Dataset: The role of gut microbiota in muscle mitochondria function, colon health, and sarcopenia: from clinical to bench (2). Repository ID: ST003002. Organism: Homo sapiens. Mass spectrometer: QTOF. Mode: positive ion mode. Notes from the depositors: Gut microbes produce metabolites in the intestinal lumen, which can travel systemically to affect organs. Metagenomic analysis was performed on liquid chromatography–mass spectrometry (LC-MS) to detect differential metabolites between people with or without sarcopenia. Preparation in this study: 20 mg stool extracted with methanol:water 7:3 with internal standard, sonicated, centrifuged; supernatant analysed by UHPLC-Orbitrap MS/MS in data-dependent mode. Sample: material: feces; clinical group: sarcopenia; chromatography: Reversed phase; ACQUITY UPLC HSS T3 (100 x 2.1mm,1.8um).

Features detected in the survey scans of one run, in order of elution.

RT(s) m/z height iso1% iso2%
145 250.118 3.8e2 - -
145 155.070 3.7e2 - -
145 365.178 2.8e2 - -
145 119.073 7.4e2 - -
145 319.165 6.9e2 - -
145 249.159 5.3e2 - -
145 152.071 5.2e2 - -
145 242.149 4.9e2 - -
145 307.166 4.2e2 - -
146 167.082 1.5e3 - -
146 230.102 1.0e3 - -
146 274.128 8.2e2 - -
146 207.073 7.4e2 - -
146 211.096 6.2e2 - -
146 118.065 5.4e2 - -
146 310.111 4.6e2 - -
146 555.203 4.2e2 - -
146 111.044 3.0e2 - -
146 239.090 3.0e2 - -
146 185.092 9.1e2 - -
146 252.170 8.6e2 - -
146 240.124 5.5e2 - -
146 253.105 5.1e2 - -
146 213.043 5.0e2 - -
146 97.065 4.7e2 - -
146 251.090 4.1e2 - -
146 127.075 4.0e2 - -
146 156.978 3.6e2 - -
146 101.060 3.5e2 - -
146 182.082 3.3e2 - -
146 113.060 3.2e2 - -
146 197.117 3.1e2 - -
146 86.061 2.5e2 - -
147 271.081 1.3e3 - -
147 293.063 9.0e2 - -
147 214.108 5.6e2 - -
147 91.055 4.8e2 - -
147 137.060 3.4e2 - -
147 362.170 7.7e2 - -
147 252.123 5.2e2 - -
147 197.079 3.6e2 - -
147 143.019 3.4e2 - -
148 226.116 1.2e3 - -
148 337.178 5.1e2 - -
148 369.202 3.9e2 - -
148 144.048 3.7e2 - -
148 241.107 3.0e2 - -
148 341.179 9.4e2 - -
148 285.189 4.4e2 - -
148 191.022 3.0e2 - -
148 277.155 2.9e2 - -
148 307.135 2.6e2 - -
149 379.187 4.5e2 - -
149 339.191 3.7e2 - -
149 85.065 3.6e2 - -
149 272.937 3.4e2 - -
149 289.939 3.0e2 - -
150 306.133 8.1e2 - -
150 57.071 4.5e2 - -
150 87.044 4.0e2 - -
150 275.147 2.7e2 - -
150 309.180 1.2e3 - -
150 541.368 1.0e3 - -
150 125.026 4.4e2 - -
150 102.092 4.2e2 - -
151 294.169 5.3e2 - -
151 111.984 3.2e2 - -
151 74.932 3.1e2 - -
151 308.110 1.1e3 - -
151 174.113 1.0e3 - -
151 313.176 8.9e2 - -
151 378.181 6.1e2 - -
151 268.118 5.4e2 - -
151 313.139 5.0e2 - -
151 68.994 4.9e2 - -
151 127.075 4.5e2 - -
151 118.086 4.0e2 - -
151 143.070 3.9e2 - -
152 305.189 1.3e3 - -
152 303.170 7.0e2 - -
152 178.134 6.0e2 - -
152 254.139 4.3e2 - -
152 250.144 4.2e2 - -
152 330.166 3.4e2 - -
152 257.185 6.2e2 - -
153 183.099 6.2e2 - -
153 239.089 4.6e2 - -
153 307.165 3.0e2 - -
153 128.951 2.9e2 - -
153 188.165 1.3e3 - -
153 224.128 1.0e3 - -
153 264.160 9.9e2 - -
153 337.183 9.7e2 - -
153 192.138 6.1e2 - -
153 244.117 5.4e2 - -
153 190.050 5.1e2 - -
153 112.953 3.3e2 - -
153 253.108 2.9e2 - -
153 139.074 2.5e2 - -
154 265.155 1.3e3 - -
